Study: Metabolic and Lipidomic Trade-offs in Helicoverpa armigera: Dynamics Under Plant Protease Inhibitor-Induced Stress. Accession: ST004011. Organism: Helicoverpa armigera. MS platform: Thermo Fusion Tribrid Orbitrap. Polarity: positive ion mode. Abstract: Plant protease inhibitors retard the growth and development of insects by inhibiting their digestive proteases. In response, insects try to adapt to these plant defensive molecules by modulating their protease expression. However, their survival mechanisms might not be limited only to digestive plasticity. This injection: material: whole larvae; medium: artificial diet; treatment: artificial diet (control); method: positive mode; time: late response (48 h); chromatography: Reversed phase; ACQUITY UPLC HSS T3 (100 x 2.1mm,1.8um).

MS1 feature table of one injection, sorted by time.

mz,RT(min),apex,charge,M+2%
634.876,9.67,1.1e5,-,-
681.483,9.67,8.9e4,-,-
828.477,9.67,7.7e4,-,-
533.340,9.70,1.6e5,-,-
550.458,9.70,1.3e5,-,-
621.392,9.70,8.2e4,-,-
808.512,9.70,6.1e4,-,-
762.507,9.73,5.5e5,-,-
717.526,9.73,2.8e5,-,-
602.408,9.73,2.4e5,1,-
773.553,9.73,1.5e5,-,-
560.475,9.73,1.2e5,-,-
467.301,9.73,1.1e5,-,-
664.457,9.73,1.1e5,-,-
809.517,9.73,8.4e4,-,-
512.539,9.76,7.7e5,1,-
515.962,9.76,4.5e5,-,-
608.488,9.76,4.3e5,1,-
469.365,9.76,3.5e5,1,-
516.439,9.76,2.5e5,1,-
699.544,9.76,1.6e5,-,-
512.565,9.76,1.5e5,-,-
720.540,9.76,1.1e5,-,-
311.258,9.76,9.4e4,-,-
513.187,9.76,8.5e4,-,-
613.444,9.79,4.4e5,1,-
449.360,9.79,2.3e5,-,-
677.460,9.79,1.6e5,-,-
603.459,9.79,1.6e5,1,-
511.831,9.79,9.2e4,-,-
512.384,9.79,8.9e4,-,-
615.459,9.79,8.6e4,-,-
340.357,9.79,7.2e4,-,-
776.520,9.82,7.5e5,1,-
716.523,9.82,6.5e5,-,-
782.470,9.82,6.1e5,1,-
453.334,9.82,6.0e5,1,-
605.475,9.82,5.4e5,1,-
427.378,9.82,4.3e5,-,-
826.536,9.82,3.1e5,1,-
772.549,9.82,2.9e5,-,-
850.458,9.82,2.5e5,1,-
700.519,9.82,2.4e5,-,-
651.517,9.82,1.6e5,-,-
942.849,9.82,1.6e5,-,-
619.434,9.82,1.5e5,-,-
475.389,9.82,1.2e5,-,-
549.451,9.82,9.4e4,-,-
702.536,9.82,9.2e4,-,-
452.394,9.82,8.7e4,-,-
577.366,9.82,8.4e4,-,-
749.553,9.82,6.8e4,-,-
315.253,9.82,4.0e4,-,-
469.328,9.85,6.2e5,1,-
597.449,9.85,5.6e5,1,-
677.533,9.85,4.7e5,1,-
649.501,9.85,3.4e5,1,-
655.477,9.85,2.0e5,-,-
565.482,9.85,1.8e5,-,-
620.494,9.85,1.6e5,-,-
672.577,9.85,1.3e5,-,-
750.504,9.85,1.2e5,-,-
620.525,9.85,1.1e5,-,-
540.526,9.85,1.0e5,-,-
555.354,9.85,9.4e4,-,-
444.404,9.85,9.1e4,-,-
844.507,9.85,9.0e4,-,-
734.533,9.85,8.5e4,-,-
653.546,9.85,8.4e4,-,-
359.315,9.85,4.2e4,-,-
575.466,9.88,8.6e5,1,-
496.509,9.88,7.1e5,1,-
835.533,9.88,6.8e5,1,15
780.588,9.88,3.3e5,-,-
879.497,9.88,2.1e5,1,-
393.409,9.88,1.1e5,-,-
735.538,9.88,1.0e5,-,-
822.562,9.88,1.0e5,-,-
527.434,9.88,4.4e4,-,-
818.510,9.91,4.9e5,1,-
857.515,9.91,4.3e5,1,-
600.520,9.91,3.2e5,-,-
804.612,9.91,3.0e5,1,-
750.030,9.91,2.7e5,2,-
824.594,9.91,2.5e5,1,41
860.495,9.91,2.1e5,1,34
566.477,9.91,1.6e5,1,-
713.496,9.91,1.6e5,-,-
1006.498,9.91,1.3e5,1,-
513.477,9.91,1.3e5,-,-
675.572,9.91,1.1e5,-,-
744.598,9.91,1.0e5,-,-
506.456,9.91,9.8e4,-,-
538.447,9.91,7.9e4,-,-
690.508,9.91,7.1e4,-,-
533.456,9.91,6.6e4,-,-
512.450,9.91,6.2e4,-,-
367.336,9.91,6.1e4,-,-
672.526,9.91,6.1e4,-,-
371.315,9.91,6.0e4,-,-
789.527,9.91,5.9e4,-,-
454.426,9.91,4.9e4,-,-
261.221,9.91,4.2e4,-,-
665.546,9.94,4.6e5,1,-
803.037,9.94,4.6e5,-,-
678.507,9.94,4.4e5,1,-
431.386,9.94,4.2e5,1,-
619.491,9.94,4.1e5,-,-
614.536,9.94,3.7e5,1,-
765.512,9.94,3.3e5,1,-
760.549,9.94,2.6e5,1,-
938.511,9.94,2.4e5,1,-
639.530,9.94,2.2e5,1,-
670.562,9.94,2.1e5,-,-
780.609,9.94,2.1e5,-,-
598.504,9.94,1.3e5,-,-
354.282,9.94,1.3e5,-,-
571.433,9.94,9.2e4,-,-
791.544,9.94,8.4e4,-,-
453.441,9.94,8.0e4,-,-
672.541,9.94,7.6e4,-,-
787.064,9.94,7.1e4,-,-
830.570,9.94,7.1e4,-,-
647.465,9.94,6.8e4,-,-
454.462,9.94,6.6e4,-,-
887.514,9.94,6.6e4,-,-
661.513,9.94,6.5e4,-,-
755.484,9.94,6.1e4,-,-
666.531,9.94,5.5e4,-,-
593.476,9.94,5.0e4,-,-
721.502,9.94,4.7e4,-,-
311.221,9.94,4.0e4,-,-
426.430,9.97,3.9e5,1,-
591.498,9.97,3.6e5,-,-
738.526,9.97,1.7e5,-,-
733.478,9.97,1.5e5,-,-
645.496,9.97,1.2e5,-,-
711.497,9.97,1.1e5,-,-
833.499,9.97,1.1e5,1,-
549.487,9.97,9.8e4,-,-
901.487,9.97,4.7e4,-,-
407.290,10.00,5.3e5,1,-
553.390,10.00,1.9e5,-,-
418.404,10.00,1.1e5,-,-
508.473,10.00,9.1e4,-,-
564.429,10.00,9.0e4,-,-
799.565,10.00,8.3e4,-,-
696.476,10.00,7.3e4,-,-
490.461,10.00,6.6e4,-,-
569.384,10.00,6.5e4,-,-
663.479,10.00,4.2e4,-,-
776.580,10.03,7.9e5,1,-
531.408,10.03,5.0e5,1,-
539.523,10.03,4.9e5,-,-
726.506,10.03,4.1e5,1,-
608.465,10.03,1.3e5,1,-
644.495,10.03,6.0e4,-,-
353.232,10.03,5.8e4,-,-
755.460,10.03,5.7e4,-,-
697.489,10.03,5.0e4,-,-
425.362,10.03,4.9e4,-,-
700.491,10.06,3.0e5,1,-
471.383,10.06,1.9e5,1,-
516.425,10.06,1.1e5,1,-
392.287,10.06,4.9e4,-,-
610.577,10.06,4.9e4,-,-
336.310,10.06,4.2e4,-,-
902.575,10.09,4.0e5,1,-
705.554,10.09,2.8e5,1,14
617.514,10.09,2.0e5,1,-
709.526,10.09,1.1e5,-,-
859.469,10.09,7.4e4,-,-
537.451,10.09,6.9e4,-,-
614.571,10.09,6.2e4,-,-
424.363,10.09,4.8e4,-,-
806.616,10.09,3.9e4,-,-
528.498,10.12,7.9e5,1,8
575.503,10.12,6.1e5,1,-
553.483,10.12,5.8e5,1,-
747.517,10.12,5.7e5,1,11
570.509,10.12,4.6e5,1,-
769.500,10.12,3.9e5,1,-
658.510,10.12,2.9e5,-,-
791.481,10.12,2.2e5,1,-
615.498,10.12,1.9e5,1,-
680.480,10.12,1.6e5,-,-
630.478,10.12,1.4e5,-,-
782.494,10.12,7.0e4,-,-
667.553,10.12,6.2e4,-,-
885.549,10.12,6.0e4,-,-
569.598,10.15,6.3e5,1,-
739.536,10.15,5.8e5,1,8
279.232,10.15,4.9e5,1,-
760.512,10.15,4.5e5,1,-
861.549,10.15,3.4e5,1,-
794.577,10.15,3.0e5,1,13
516.477,10.15,2.0e5,1,-
635.513,10.15,1.6e5,1,-
671.464,10.15,1.5e5,1,-
807.524,10.15,1.3e5,-,-
905.513,10.15,1.2e5,1,-
589.482,10.15,9.9e4,1,-
462.361,10.15,9.7e4,-,-
973.499,10.15,6.8e4,-,-
875.511,10.15,5.2e4,-,-
716.551,10.15,4.3e4,-,-
790.559,10.19,4.5e5,1,15
883.531,10.19,3.6e5,1,-
607.493,10.19,1.9e5,-,-
758.534,10.19,1.4e5,-,-
623.462,10.19,1.3e5,-,-
747.601,10.19,1.0e5,-,-
773.533,10.19,7.6e4,-,-
563.466,10.19,5.5e4,-,-
766.465,10.19,5.4e4,-,-
610.541,10.19,5.2e4,-,-
467.316,10.19,5.2e4,-,-
691.450,10.19,4.9e4,-,-
657.507,10.22,4.6e5,-,-
696.541,10.22,3.3e5,1,-
677.532,10.22,2.8e5,1,-
681.472,10.22,2.1e5,1,-
799.533,10.22,2.1e5,1,-
603.485,10.22,1.9e5,-,-
736.533,10.22,1.8e5,1,-
710.473,10.22,9.2e4,-,-
511.328,10.22,9.2e4,-,-
673.580,10.22,6.9e4,-,-
540.462,10.22,5.8e4,-,-
281.247,10.22,4.9e4,-,-
624.520,10.25,3.1e5,1,-
808.510,10.25,2.3e5,1,-
564.535,10.25,2.2e5,1,-
692.566,10.25,2.0e5,-,-
770.533,10.25,1.6e5,1,-
726.529,10.25,1.1e5,1,-
624.555,10.25,1.0e5,-,-
734.554,10.25,1.0e5,-,-
445.334,10.25,7.6e4,-,-
556.470,10.25,7.3e4,-,-
311.185,10.25,7.2e4,-,-
792.542,10.25,7.2e4,-,-
831.496,10.25,6.6e4,-,-
596.488,10.25,5.1e4,-,-
421.310,10.25,5.0e4,-,-
498.901,10.25,4.4e4,-,-
535.472,10.28,7.2e5,1,-
633.508,10.28,4.3e5,1,-
820.507,10.28,3.5e5,1,-
796.549,10.28,2.9e5,1,-
675.517,10.28,2.6e5,-,-
730.500,10.28,1.7e5,-,-
623.535,10.28,1.7e5,1,-
623.443,10.28,1.5e5,-,-
423.419,10.28,1.4e5,-,-
581.516,10.28,1.2e5,-,-
669.494,10.28,8.1e4,-,-
722.512,10.28,7.4e4,-,-
385.350,10.28,5.9e4,-,-
785.552,10.28,5.8e4,-,-
790.536,10.31,6.5e5,-,-
846.523,10.31,4.3e5,1,-
530.454,10.31,3.0e5,1,-
485.360,10.31,2.8e5,-,-
866.575,10.31,2.3e5,1,-
699.541,10.31,2.2e5,1,-
824.577,10.31,2.1e5,1,-
614.484,10.31,1.9e5,-,-
613.480,10.31,1.6e5,-,-
730.576,10.31,1.6e5,-,-
617.454,10.31,1.3e5,-,-
587.465,10.31,1.1e5,-,-
510.488,10.31,8.9e4,-,-
768.495,10.31,8.5e4,-,-
583.512,10.31,8.0e4,-,-
640.551,10.31,7.6e4,-,-
291.195,10.31,5.9e4,-,-
647.512,10.34,5.9e5,1,-
490.462,10.34,4.4e5,-,-
608.525,10.34,4.0e5,1,-
297.242,10.34,3.1e5,1,-
681.495,10.34,2.7e5,-,-
876.801,10.34,1.7e5,1,-
743.569,10.34,1.5e5,-,-
874.785,10.34,1.3e5,-,-
622.504,10.34,8.3e4,-,-
826.458,10.34,8.2e4,-,-
849.549,10.34,7.5e4,-,-
573.449,10.37,8.3e5,1,-
784.585,10.37,5.8e5,-,-
786.601,10.37,4.8e5,-,-
628.552,10.37,3.0e5,-,-
852.474,10.37,3.0e5,1,-
760.586,10.37,2.9e5,-,-
758.471,10.37,2.0e5,-,-
714.544,10.37,1.9e5,-,-
622.540,10.37,1.7e5,-,-
713.544,10.37,1.6e5,-,-
606.509,10.37,1.4e5,-,-
788.616,10.37,1.4e5,-,-
655.571,10.37,1.3e5,-,-
637.540,10.37,1.2e5,-,-
445.288,10.37,1.0e5,-,-
299.258,10.37,9.1e4,-,-
810.564,10.37,8.1e4,-,-
339.289,10.37,6.8e4,-,-
638.535,10.37,5.8e4,-,-
653.555,10.40,6.0e5,-,-
277.216,10.40,5.8e5,-,-
692.523,10.40,3.2e5,1,-
573.488,10.40,2.4e5,-,-
677.524,10.43,5.3e5,-,-
806.057,10.46,7.6e5,-,-
1174.309,10.46,6.0e5,-,-
837.549,10.46,5.7e5,-,-
791.543,10.46,5.3e5,2,-
1183.831,10.46,4.4e5,-,-
630.440,10.46,3.5e5,-,-
787.583,10.49,7.0e5,-,-
599.503,10.49,6.0e5,-,-
202.078,10.49,5.8e5,-,-
1161.802,10.49,3.0e5,-,-
1182.325,10.55,6.8e5,1,-
1174.810,10.55,5.3e5,-,-
1154.827,10.55,5.0e5,2,-
728.578,10.55,2.8e5,-,-
1186.348,10.58,6.2e5,-,-
782.661,10.58,5.9e5,-,-
777.111,10.58,5.0e5,-,-
570.509,10.58,3.0e5,-,-
333.300,10.58,2.1e5,-,-
782.648,10.61,8.1e5,-,-
827.611,10.64,6.7e5,-,-
781.057,10.64,4.0e5,-,-
1182.826,10.67,7.5e5,-,-
782.491,10.67,6.5e5,-,-
537.488,10.73,5.0e5,-,-
837.551,10.73,4.7e5,1,-
804.506,10.73,2.4e5,-,-
784.487,10.73,2.3e5,-,-
618.517,10.73,2.3e5,-,-
826.605,10.76,8.3e5,-,-
762.527,10.76,8.1e5,-,-
749.531,10.76,8.0e5,1,-
597.528,10.76,7.1e5,-,-
712.487,10.76,6.3e5,-,-
727.575,10.76,6.3e5,-,-
631.490,10.76,5.8e5,-,-
1199.774,10.76,5.3e5,-,-
673.528,10.76,4.8e5,-,-
760.586,10.76,4.0e5,-,-
878.574,10.76,3.4e5,-,-
748.528,10.76,2.4e5,-,-
281.247,10.76,2.3e5,-,-
680.480,10.76,2.1e5,-,-
516.477,10.76,1.9e5,-,-
297.242,10.76,1.8e5,-,-
801.547,10.79,9.1e5,1,-
700.572,10.79,9.1e5,-,-
606.509,10.79,7.7e5,1,-
601.480,10.79,4.7e5,-,-
555.498,10.79,4.4e5,-,-
504.477,10.79,3.4e5,-,-
589.481,10.79,2.7e5,-,-
524.539,10.79,2.7e5,-,-
299.258,10.79,1.9e5,-,-
705.493,10.79,1.8e5,-,-
574.480,10.82,8.3e5,-,-
573.448,10.82,5.5e5,1,-
369.351,10.82,5.1e5,-,-
786.601,10.82,4.0e5,1,-
803.596,10.82,2.2e5,-,-
691.575,10.84,8.3e5,1,46
792.574,10.84,7.7e5,1,-
598.541,10.84,6.3e5,1,-
608.525,10.84,3.7e5,-,-
549.488,10.84,2.6e5,-,-
384.347,10.84,1.5e5,-,-
810.525,10.87,5.8e5,1,-
567.498,10.87,3.2e5,-,-
584.525,10.87,3.2e5,-,-
691.539,10.87,3.1e5,-,-
814.559,10.87,1.3e5,-,-
526.431,10.87,1.2e5,-,-
760.486,10.90,6.7e5,1,-
624.519,10.90,3.1e5,-,-
569.332,10.90,2.7e5,-,-
597.629,10.90,2.3e5,-,-
615.495,10.90,2.0e5,-,-
667.563,10.90,1.8e5,-,-
716.553,10.93,6.3e5,-,-
593.514,10.96,9.0e5,-,-
427.251,10.96,6.3e5,-,-
804.611,10.96,4.7e5,1,-
604.369,10.96,4.5e5,1,-
587.343,10.96,3.5e5,-,-
787.505,10.96,2.7e5,-,-
656.582,10.96,1.9e5,-,-
311.258,10.96,1.5e5,-,-
580.493,10.96,1.5e5,-,-
